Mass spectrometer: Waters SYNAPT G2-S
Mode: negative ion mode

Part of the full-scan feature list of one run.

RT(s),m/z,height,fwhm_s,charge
642,650.366,9.3e2,55,-
642,764.550,8.5e2,14,-
642,875.536,8.3e2,16,-
642,989.481,7.7e2,41,-
642,820.496,7.6e2,17,-
642,905.515,6.8e2,15,-
642,780.492,6.6e2,10,-
642,816.449,6.4e2,17,-
642,732.373,6.1e2,12,-
642,880.505,6.0e2,20,-
642,662.330,5.8e2,6,-
642,805.488,5.5e2,14,-
643,965.425,3.8e3,29,1
643,934.449,3.0e3,56,-
643,850.452,1.1e3,14,-
643,917.423,1.0e3,15,-
643,797.529,9.3e2,37,-
643,908.524,7.5e2,9,-
643,718.392,7.3e2,69,-
643,807.394,7.1e2,16,-
643,760.403,6.6e2,15,-
643,564.328,6.5e2,4,-
643,449.302,6.4e2,58,-
644,817.500,3.5e3,48,-
644,471.266,9.3e2,14,-
644,732.367,7.7e2,11,-
644,935.515,7.3e2,19,-
644,839.434,6.7e2,10,-
644,311.169,6.4e2,12,-
644,606.376,5.8e2,7,-
644,889.429,4.9e2,6,-
645,917.522,1.5e3,6,-
645,961.471,1.4e3,5,-
645,969.540,1.2e3,12,-
645,852.569,1.2e3,114,-
645,874.550,1.0e3,21,-
645,664.381,6.6e2,25,-
645,789.488,5.6e2,12,-
645,879.490,5.0e2,6,-
645,321.208,4.7e2,10,-
646,882.518,4.2e3,76,-
646,893.542,9.5e2,16,1
646,852.488,9.3e2,7,-
646,929.502,8.3e2,22,-
646,981.440,7.9e2,43,-
646,890.558,7.6e2,43,-
646,888.473,6.1e2,8,-
646,828.482,6.1e2,28,-
646,393.239,5.8e2,37,-
646,823.538,5.7e2,8,-
646,830.519,4.9e2,7,-
646,812.576,4.5e2,24,-
647,983.479,2.2e3,10,-
647,744.408,1.4e3,29,1
647,741.517,1.1e3,7,-
647,885.620,7.9e2,26,1
647,897.540,7.7e2,7,-
647,863.434,7.6e2,18,-
647,459.294,7.5e2,12,-
647,920.548,7.4e2,9,-
647,887.432,6.6e2,8,-
647,850.487,6.5e2,15,-
647,898.492,6.5e2,10,-
647,968.465,4.9e2,8,-
648,794.507,2.4e3,14,-
648,847.523,1.5e3,20,-
648,739.506,9.9e2,55,-
648,969.549,9.2e2,16,-
648,885.670,7.4e2,11,-
648,707.395,6.4e2,6,-
648,705.378,6.1e2,12,-
648,781.500,5.9e2,12,-
648,933.488,5.1e2,11,-
648,535.303,4.6e2,21,-
650,750.528,1.1e3,7,-
650,868.485,7.4e2,10,-
650,772.404,7.1e2,8,-
650,798.418,4.7e2,7,-
651,871.531,3.7e3,102,-
651,832.508,9.8e2,12,-
651,902.510,7.3e2,15,-
651,885.477,6.0e2,12,-
651,886.461,5.4e2,7,-
651,849.514,5.1e2,11,-
652,474.334,9.2e2,12,-
652,961.464,8.1e2,27,-
652,648.352,7.6e2,13,-
652,887.395,7.4e2,11,-
652,841.451,5.3e2,20,-
652,840.548,4.9e2,13,-
653,283.110,1.6e3,9,-
653,908.535,7.2e2,20,-
653,789.520,6.2e2,11,-
654,783.516,6.3e2,13,-
654,779.512,6.1e2,5,-
654,581.308,5.9e2,30,-
654,877.470,5.4e2,12,-
654,887.332,4.9e2,4,-
655,541.269,1.9e3,9,1
655,474.255,1.1e3,5,-
655,474.193,9.5e2,8,-
655,474.107,8.4e2,4,-
655,790.512,7.6e2,14,-
655,870.541,6.8e2,10,-
655,474.077,5.9e2,6,-
655,474.043,5.3e2,8,3
655,832.538,5.0e2,9,-
656,441.219,1.2e3,13,-
656,474.212,9.4e2,7,-
656,474.228,7.7e2,14,-
656,802.474,6.8e2,22,-
656,321.238,6.3e2,10,-
656,887.432,6.0e2,12,-
656,858.470,5.1e2,24,-
656,566.344,4.3e2,11,-
657,612.350,1.7e3,4,-
657,917.537,1.1e3,19,-
657,473.251,1.1e3,19,-
657,462.324,8.2e2,16,-
657,900.521,7.9e2,25,-
657,715.489,7.5e2,18,-
657,477.295,7.4e2,13,-
657,952.528,6.7e2,9,-
657,278.187,6.4e2,18,-
657,776.602,4.6e2,14,-
658,636.349,8.2e2,17,-
658,474.124,8.0e2,8,-
658,880.517,6.9e2,11,-
658,984.458,6.7e2,16,-
658,783.504,6.5e2,15,-
658,788.538,6.0e2,7,-
658,845.674,4.7e2,6,-
659,765.510,2.2e3,15,-
659,731.484,1.5e3,37,-
659,602.445,7.7e2,27,-
659,800.463,6.1e2,10,-
659,809.550,4.9e2,6,-
659,753.382,4.6e2,9,-
661,819.494,1.9e3,13,-
661,506.324,1.5e3,6,-
661,816.546,8.1e2,9,-
661,780.516,6.8e2,39,-
661,564.329,6.2e2,8,-
661,750.578,5.0e2,9,-
661,339.199,4.6e2,8,-
661,830.519,4.5e2,8,-
662,381.337,1.7e3,13,1
662,721.499,1.1e3,13,-
662,895.513,8.7e2,16,-
662,793.509,8.5e2,13,-
662,786.508,7.1e2,8,-
663,818.503,2.1e3,48,-
663,851.469,1.1e3,34,-
663,765.500,1.1e3,12,-
663,333.246,9.9e2,38,-
663,872.490,9.0e2,38,-
663,824.440,7.1e2,11,-
663,887.383,4.8e2,5,-
664,868.525,1.7e3,8,-
664,953.542,8.5e2,11,-
664,865.449,7.3e2,9,-
664,876.520,6.7e2,30,-
664,839.432,6.2e2,15,-
664,960.460,5.1e2,6,-
665,355.321,2.2e3,16,1
665,812.517,1.3e3,15,-
665,878.588,1.3e3,52,-
665,837.534,1.1e3,27,-
665,967.437,9.6e2,9,-
665,750.520,9.5e2,10,-
665,905.522,6.9e2,15,-
665,634.371,6.4e2,26,-
665,846.478,6.1e2,26,-
665,834.628,5.7e2,10,-
665,660.385,5.4e2,12,-
665,852.495,5.2e2,13,-
665,904.494,4.9e2,5,-
666,548.295,3.4e3,4,-
666,789.523,6.8e2,11,-
666,907.495,6.7e2,10,-
666,850.514,5.8e2,14,-
666,760.401,5.4e2,15,-
667,723.499,3.7e3,31,-
667,898.507,8.1e2,40,-
667,897.543,6.4e2,35,-
667,983.447,6.0e2,12,-
668,297.243,1.0e3,9,-
668,890.503,7.7e2,51,-
668,688.381,5.0e2,25,-
669,844.507,1.2e3,21,1
669,311.294,1.1e3,9,-
669,783.513,1.0e3,31,-
669,834.620,8.7e2,15,-
669,824.455,8.1e2,6,-
669,763.557,6.9e2,11,-
669,988.481,6.8e2,13,-
669,889.491,6.7e2,16,-
669,772.403,4.9e2,24,-
670,826.557,2.1e3,31,1
670,872.451,2.0e3,32,-
670,868.471,1.5e3,18,-
670,809.513,1.5e3,24,-
670,852.481,1.5e3,21,-
670,917.526,9.3e2,19,-
670,879.500,8.6e2,23,-
670,886.608,8.6e2,11,-
670,618.376,8.4e2,28,-
670,476.293,8.3e2,5,-
670,818.476,6.9e2,10,-
670,890.460,5.5e2,32,-
670,869.547,5.2e2,17,-
672,807.502,2.7e3,81,-
672,874.463,2.4e3,25,1
672,718.536,1.7e3,50,1
672,806.496,1.6e3,18,-
672,816.455,1.3e3,7,-
672,797.518,1.2e3,24,-
672,813.528,1.1e3,13,-
672,732.487,1.1e3,39,-
672,808.550,1.1e3,20,-
672,904.515,1.0e3,19,-
672,782.498,9.8e2,18,-
672,818.568,9.5e2,26,1
672,796.580,9.3e2,24,-
672,892.514,8.4e2,22,-
672,879.515,8.1e2,11,-
672,746.421,7.3e2,34,-
672,787.506,7.2e2,31,-
672,900.534,7.0e2,16,-
672,908.539,6.9e2,6,-
672,784.546,6.8e2,32,-
672,876.568,6.7e2,13,-
672,913.490,6.5e2,29,-
672,885.615,6.5e2,15,-
672,648.349,6.5e2,23,-
672,606.376,6.4e2,42,-
672,798.654,5.3e2,35,-
672,782.534,5.0e2,18,-
672,794.535,4.9e2,17,-
672,838.521,4.6e2,11,-
672,875.525,4.5e2,8,-
673,770.566,2.9e3,47,1
673,850.468,2.2e3,33,-
673,789.508,2.1e3,15,1
673,640.290,1.5e3,6,-
673,814.431,1.3e3,21,-
673,865.446,1.3e3,40,-
673,896.490,1.3e3,41,1
673,888.486,1.2e3,33,-
673,800.463,1.1e3,8,1
673,733.496,1.1e3,20,-
673,799.542,1.1e3,19,-
673,789.626,8.6e2,23,-
673,812.541,8.4e2,28,-
673,816.495,8.2e2,9,-
673,821.415,7.7e2,15,-
673,862.508,7.5e2,23,-
673,798.417,5.9e2,24,-
673,764.561,5.8e2,26,-
673,900.485,5.7e2,10,-
673,737.482,5.0e2,14,-
673,803.509,4.8e2,6,-
673,823.554,4.6e2,7,-
674,506.324,2.8e3,4,-
674,863.553,1.4e3,12,-
674,848.537,1.3e3,20,1
674,845.524,1.1e3,20,-
674,863.434,1.0e3,30,-
674,879.591,9.3e2,28,1
674,875.501,9.2e2,9,-
674,715.488,8.6e2,26,-
674,758.498,8.4e2,29,-
674,900.515,8.3e2,21,-
674,812.504,8.2e2,14,-
674,767.484,7.9e2,19,-
674,673.478,7.8e2,59,-
674,736.493,7.2e2,22,-
674,894.492,7.1e2,51,-
674,870.544,5.6e2,13,-
675,421.271,1.8e3,20,-
675,832.504,1.7e3,9,-
675,877.505,1.7e3,14,-
675,786.502,1.5e3,28,-
675,870.527,1.4e3,31,-
675,898.500,1.2e3,16,-
675,821.423,1.1e3,29,-
675,725.512,1.1e3,19,-
675,784.514,9.8e2,20,-
675,805.503,9.8e2,17,-
675,699.494,9.6e2,24,-
675,759.514,9.2e2,19,-
675,877.476,8.5e2,14,-
675,806.532,7.0e2,26,-
675,774.417,7.0e2,25,-
675,824.598,5.7e2,21,-
675,816.468,4.8e2,10,-
675,451.319,4.3e2,11,-
675,804.470,4.3e2,7,-
676,846.435,3.9e3,55,-
676,808.509,3.4e3,22,-
676,731.484,2.7e3,24,-
676,844.485,2.7e3,7,1
676,794.566,2.6e3,30,-
676,741.523,2.6e3,27,-
676,864.444,2.3e3,27,-
676,841.499,2.2e3,24,1
676,467.299,2.1e3,16,1
676,840.450,2.1e3,28,1
676,856.501,2.0e3,71,-
676,843.514,2.0e3,28,1
676,790.535,1.9e3,20,-
676,838.430,1.8e3,32,-
676,788.623,1.8e3,17,-
676,793.499,1.7e3,16,-
676,715.507,1.7e3,19,-
676,795.512,1.7e3,45,-
676,873.541,1.5e3,22,-
676,796.516,1.5e3,34,-
676,797.530,1.5e3,24,1
676,662.440,1.4e3,54,-
676,724.496,1.2e3,13,-
676,875.462,1.2e3,5,-
676,806.592,1.2e3,28,-
676,869.480,1.1e3,27,-
676,912.485,1.0e3,22,-
676,736.523,9.2e2,14,-
676,874.505,9.0e2,15,-
676,743.487,7.5e2,23,-
676,815.434,7.5e2,25,-
676,695.464,6.9e2,33,-
676,672.386,6.8e2,17,-
676,853.501,6.6e2,10,1
676,838.547,6.4e2,13,-
676,728.521,6.1e2,18,-
676,886.622,5.5e2,8,-
676,922.543,5.3e2,9,-
676,761.489,5.3e2,10,-
676,803.627,4.5e2,10,-
676,719.485,4.4e2,20,-
677,874.471,1.4e3,16,-
677,828.496,1.1e3,20,1
677,818.491,1.1e3,7,-
677,791.485,8.7e2,30,-
677,892.477,8.3e2,27,-
677,812.433,7.6e2,7,-
677,840.500,6.8e2,9,-
677,813.513,6.6e2,17,-
677,479.319,6.5e2,23,-
677,809.552,6.1e2,25,-
677,808.474,5.9e2,16,-
677,321.210,5.4e2,39,-
677,787.488,5.4e2,5,-
678,826.470,1.1e3,7,-
678,772.581,1.1e3,30,-
678,965.527,6.7e2,7,-
678,851.487,6.6e2,19,-
678,337.205,6.5e2,33,-
678,818.557,6.2e2,14,-
678,854.512,5.9e2,7,-
678,756.517,5.7e2,13,-
678,788.581,5.5e2,13,-
679,862.430,1.4e3,32,-
679,826.482,1.4e3,39,-
679,692.617,1.2e3,8,-
679,872.495,7.1e2,6,-
679,817.449,6.4e2,29,-
679,690.602,5.4e2,25,-
679,772.637,4.8e2,20,-
680,844.475,3.6e3,35,-
680,837.538,2.0e3,22,-
680,570.509,1.3e3,12,-
680,795.570,1.3e3,55,1
680,880.500,1.1e3,20,-
680,694.633,1.1e3,18,-
680,671.464,1.0e3,29,1
680,821.513,1.0e3,15,-
680,829.584,8.7e2,10,-
680,321.236,5.9e2,10,-
680,639.573,5.7e2,4,-
681,850.460,1.9e3,26,-
681,790.521,1.9e3,10,-
681,934.451,1.2e3,11,-
681,802.468,1.2e3,26,1
681,840.443,1.2e3,15,-
681,771.572,1.1e3,23,-
681,297.244,8.9e2,7,-
681,853.484,8.2e2,46,1
681,697.479,6.8e2,26,-
681,870.479,6.7e2,28,-
681,885.610,5.8e2,11,-
681,830.483,5.6e2,7,-
681,686.399,4.9e2,14,-
683,765.522,3.9e3,27,-
683,714.506,3.5e3,28,-
683,661.437,2.8e3,58,-
683,875.475,1.6e3,9,-
683,267.115,1.5e3,18,-
683,816.447,1.2e3,20,-
683,800.587,1.2e3,29,-
683,824.469,1.1e3,30,-
